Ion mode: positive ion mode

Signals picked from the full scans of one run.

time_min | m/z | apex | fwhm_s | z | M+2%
0.12 | 145.936 | 3.3e1 | 4 | - | -
0.16 | 145.933 | 3.4e1 | 4 | 1 | -
0.18 | 186.959 | 2.9e1 | 3 | - | -
0.23 | 117.936 | 2.4e1 | 10 | - | -
0.24 | 186.960 | 3.0e1 | 3 | - | -
0.26 | 143.957 | 3.1e1 | 7 | - | -
0.36 | 186.961 | 3.4e1 | 5 | - | -
0.51 | 158.960 | 8.4e1 | 7 | - | -
0.55 | 143.958 | 3.2e1 | 9 | - | -
0.58 | 186.957 | 3.3e1 | 6 | - | -
0.59 | 145.930 | 2.5e1 | 4 | - | -
0.68 | 146.167 | 8.5e1 | 7 | - | -
0.70 | 123.045 | 3.6e1 | 3 | - | -
0.70 | 132.998 | 3.5e1 | 5 | - | -
0.70 | 130.017 | 3.0e1 | 3 | - | -
0.70 | 957.784 | 2.7e1 | 4 | - | -
0.70 | 302.898 | 2.7e1 | 3 | - | -
0.71 | 611.887 | 7.7e1 | 4 | - | -
0.71 | 556.865 | 7.3e1 | 3 | - | -
0.71 | 498.912 | 7.2e1 | 3 | - | -
0.71 | 452.902 | 7.0e1 | 4 | - | -
0.71 | 756.832 | 6.4e1 | 4 | - | -
0.71 | 899.812 | 5.4e1 | 4 | - | -
0.71 | 726.861 | 5.3e1 | 4 | - | -
0.71 | 585.884 | 5.1e1 | 4 | - | -
0.71 | 842.825 | 3.8e1 | 4 | - | -
0.71 | 116.989 | 3.5e1 | 4 | - | -
0.71 | 129.021 | 3.4e1 | 3 | - | -
0.71 | 152.037 | 3.1e1 | 4 | - | -
0.71 | 232.926 | 2.8e1 | 3 | - | -
0.71 | 816.749 | 2.8e1 | 4 | - | -
0.72 | 525.908 | 9.1e1 | 4 | - | -
0.72 | 612.892 | 9.0e1 | 4 | - | -
0.72 | 215.915 | 8.4e1 | 5 | - | -
0.72 | 256.941 | 7.6e1 | 4 | - | -
0.72 | 481.852 | 7.4e1 | 4 | - | -
0.72 | 528.876 | 7.4e1 | 4 | - | -
0.72 | 296.945 | 7.3e1 | 3 | - | -
0.72 | 244.867 | 6.8e1 | 4 | - | -
0.72 | 869.841 | 6.8e1 | 4 | - | -
0.72 | 870.823 | 6.1e1 | 3 | - | -
0.72 | 110.316 | 6.1e1 | 3 | - | -
0.72 | 785.822 | 5.8e1 | 2 | - | -
0.72 | 482.861 | 5.1e1 | 4 | - | -
0.72 | 497.900 | 4.9e1 | 3 | - | -
0.72 | 263.936 | 4.5e1 | 5 | - | -
0.72 | 110.262 | 4.5e1 | 3 | - | -
0.72 | 682.827 | 4.2e1 | 4 | - | -
0.72 | 569.840 | 4.2e1 | 4 | - | -
0.72 | 616.858 | 4.1e1 | 4 | - | -
0.72 | 185.960 | 3.6e1 | 4 | - | -
0.72 | 110.680 | 3.5e1 | 2 | - | -
0.72 | 698.870 | 3.3e1 | 4 | - | -
0.72 | 222.913 | 3.3e1 | 4 | - | -
0.72 | 770.836 | 3.1e1 | 3 | - | -
0.72 | 1014.779 | 3.0e1 | 3 | - | -
0.72 | 676.797 | 2.9e1 | 3 | - | -
0.72 | 105.006 | 2.9e1 | 4 | - | -
0.72 | 654.837 | 2.5e1 | 4 | - | -
0.72 | 730.836 | 2.1e1 | 3 | - | -
0.73 | 411.925 | 9.0e1 | 3 | - | -
0.73 | 557.852 | 8.7e1 | 3 | 1 | -
0.73 | 496.905 | 7.9e1 | 3 | - | -
0.73 | 386.922 | 6.8e1 | 4 | - | -
0.73 | 300.907 | 6.6e1 | 3 | - | -
0.73 | 757.836 | 6.1e1 | 3 | - | -
0.73 | 582.896 | 6.0e1 | 4 | - | -
0.73 | 443.879 | 5.7e1 | 4 | - | -
0.73 | 784.814 | 5.5e1 | 3 | - | -
0.73 | 442.877 | 5.4e1 | 3 | - | -
0.73 | 451.907 | 5.2e1 | 3 | - | -
0.73 | 713.799 | 4.6e1 | 3 | - | -
0.73 | 704.787 | 4.6e1 | 3 | 1 | -
0.73 | 783.827 | 4.1e1 | 3 | - | -
0.73 | 898.796 | 3.8e1 | 4 | - | -
0.73 | 684.816 | 3.5e1 | 2 | - | -
0.73 | 297.945 | 3.5e1 | 3 | - | -
0.73 | 901.786 | 3.1e1 | 5 | - | -
0.73 | 369.873 | 2.7e1 | 2 | - | -
0.73 | 186.960 | 2.3e1 | 3 | - | -
0.74 | 270.948 | 9.0e1 | 5 | - | -
0.74 | 450.900 | 7.5e1 | 3 | - | -
0.74 | 327.899 | 5.7e1 | 4 | - | -
0.74 | 117.950 | 3.1e1 | 3 | - | -
0.74 | 203.972 | 3.0e1 | 4 | - | -
0.74 | 110.769 | 3.0e1 | 3 | - | -
0.74 | 153.034 | 3.0e1 | 4 | - | -
0.74 | 729.825 | 2.7e1 | 4 | - | -
0.74 | 930.786 | 2.3e1 | 4 | - | -
0.74 | 100.026 | 5.4e1 | 5 | - | -
0.78 | 358.838 | 6.2e1 | 3 | - | -
0.81 | 879.535 | 4.5e1 | 3 | - | -
0.84 | 187.030 | 8.9e1 | 3 | - | -
0.84 | 399.148 | 7.7e1 | 2 | - | -
0.85 | 120.066 | 7.8e1 | 3 | - | -
0.85 | 252.974 | 8.2e1 | 4 | - | -
0.85 | 298.998 | 3.2e1 | 4 | - | -
0.85 | 176.892 | 2.9e1 | 4 | - | -
0.86 | 285.012 | 3.5e1 | 3 | - | -
0.88 | 203.053 | 9.5e1 | 5 | - | -
0.88 | 304.156 | 4.4e1 | 6 | - | -
0.89 | 439.143 | 8.1e1 | 3 | - | -
0.91 | 111.045 | 5.8e1 | 2 | - | -
0.92 | 652.227 | 8.0e1 | 2 | - | -
0.92 | 149.065 | 4.1e1 | 5 | - | -
0.93 | 136.062 | 9.6e1 | 4 | - | -
0.93 | 432.173 | 8.8e1 | 3 | - | -
0.93 | 146.092 | 8.4e1 | 3 | - | -
0.93 | 361.134 | 7.6e1 | 2 | - | -
0.93 | 112.051 | 5.1e1 | 2 | - | -
0.93 | 441.107 | 3.8e1 | 2 | - | -
0.94 | 514.135 | 7.2e1 | 5 | - | -
0.94 | 322.087 | 6.5e1 | 3 | - | -
0.94 | 885.246 | 5.8e1 | 2 | - | -
0.94 | 673.174 | 4.1e1 | 4 | - | -
0.94 | 175.113 | 3.9e1 | 6 | - | -
0.95 | 643.173 | 8.3e1 | 4 | - | -
0.95 | 1750.034 | 7.5e1 | 3 | - | -
0.95 | 381.546 | 7.4e1 | 3 | - | -
0.95 | 1578.494 | 6.9e1 | 2 | 2 | -
0.95 | 448.174 | 6.6e1 | 4 | - | -
0.95 | 514.123 | 6.0e1 | 5 | - | -
0.95 | 382.312 | 5.7e1 | 6 | - | -
0.95 | 1579.987 | 4.9e1 | 2 | - | -
0.95 | 106.049 | 2.9e1 | 11 | - | -
0.95 | 1038.841 | 2.5e1 | 3 | - | -
0.96 | 134.044 | 7.8e1 | 5 | - | -
0.96 | 696.726 | 5.3e1 | 3 | - | -
0.96 | 712.196 | 5.1e1 | 3 | - | -
0.96 | 728.140 | 4.3e1 | 2 | - | -
0.96 | 541.138 | 4.0e1 | 4 | - | -
0.96 | 475.179 | 3.0e1 | 8 | - | -
0.96 | 247.043 | 7.5e1 | 9 | - | -
0.96 | 1139.247 | 6.1e1 | 5 | - | -
0.96 | 776.113 | 4.8e1 | 3 | - | -
0.96 | 354.110 | 3.5e1 | 4 | - | -
0.96 | 806.189 | 3.5e1 | 9 | - | -
0.96 | 837.147 | 3.2e1 | 4 | - | -
0.96 | 482.023 | 3.0e1 | 4 | - | -
0.96 | 824.138 | 2.6e1 | 4 | - | -
0.97 | 499.114 | 5.2e1 | 8 | - | -
0.97 | 264.025 | 3.2e1 | 6 | - | -
0.98 | 305.134 | 5.0e1 | 4 | - | -
0.98 | 1239.197 | 4.6e1 | 7 | - | -
0.98 | 603.042 | 3.3e1 | 3 | - | -
0.98 | 743.070 | 3.0e1 | 3 | - | -
0.98 | 1528.376 | 2.7e1 | 3 | - | -
0.99 | 843.156 | 5.5e1 | 6 | - | -
0.99 | 607.086 | 5.1e1 | 4 | - | -
0.99 | 385.072 | 4.3e1 | 3 | - | -
0.99 | 860.124 | 3.6e1 | 7 | - | -
0.99 | 911.227 | 3.5e1 | 5 | - | -
0.99 | 304.152 | 3.3e1 | 6 | - | -
1.00 | 280.948 | 7.8e1 | 4 | - | -
1.00 | 244.990 | 4.9e1 | 4 | - | -
1.00 | 519.011 | 4.1e1 | 3 | - | -
1.00 | 565.054 | 2.9e1 | 4 | - | -
1.00 | 1203.227 | 2.7e1 | 3 | - | -
1.00 | 1141.261 | 2.6e1 | 6 | - | -
1.01 | 227.016 | 6.6e1 | 4 | - | -
1.01 | 495.031 | 2.6e1 | 3 | - | -
1.01 | 798.136 | 2.6e1 | 5 | - | -
1.02 | 134.047 | 8.3e1 | 17 | - | -
1.02 | 860.115 | 3.8e1 | 6 | - | -
1.03 | 739.149 | 5.6e1 | 8 | - | -
1.03 | 776.100 | 3.9e1 | 4 | - | -
1.03 | 541.141 | 2.0e1 | 3 | - | -
1.04 | 805.185 | 7.5e1 | 9 | - | -
1.04 | 739.163 | 5.1e1 | 6 | - | -
1.04 | 577.092 | 2.1e1 | 7 | - | -
1.05 | 275.995 | 4.5e1 | 6 | - | -
1.05 | 354.102 | 2.8e1 | 4 | - | -
1.05 | 708.243 | 2.4e1 | 3 | - | -
1.06 | 738.154 | 6.6e1 | 12 | - | -
1.06 | 145.049 | 3.2e1 | 4 | - | -
1.06 | 874.086 | 2.8e1 | 5 | - | -
1.06 | 1141.208 | 2.0e1 | 5 | - | -
1.07 | 396.039 | 4.9e1 | 5 | - | -
1.07 | 531.065 | 2.7e1 | 5 | - | -
1.07 | 383.658 | 2.3e1 | 4 | - | -
1.07 | 120.067 | 2.1e1 | 5 | - | -
1.07 | 517.016 | 9.2e1 | 4 | - | -
1.07 | 837.138 | 5.3e1 | 11 | - | -
1.09 | 463.070 | 3.8e1 | 11 | - | -
1.11 | 499.119 | 4.2e1 | 3 | - | -
1.11 | 219.026 | 2.1e1 | 4 | - | -
1.12 | 247.040 | 5.3e1 | 5 | - | -
1.12 | 157.012 | 2.7e1 | 6 | - | -
1.14 | 362.997 | 3.3e1 | 5 | - | -
1.14 | 335.061 | 2.2e1 | 6 | - | -
1.16 | 335.979 | 2.4e1 | 5 | - | -
1.18 | 396.039 | 3.6e1 | 4 | - | -
1.18 | 366.116 | 3.1e1 | 7 | - | -
1.18 | 489.197 | 3.1e1 | 6 | - | -
1.18 | 531.063 | 2.2e1 | 3 | - | -
1.18 | 145.054 | 2.1e1 | 3 | - | -
1.19 | 543.134 | 7.2e1 | 6 | - | -
1.21 | 363.004 | 5.5e1 | 5 | - | -
1.21 | 721.070 | 2.4e1 | 6 | - | -
1.21 | 705.115 | 2.1e1 | 2 | - | -
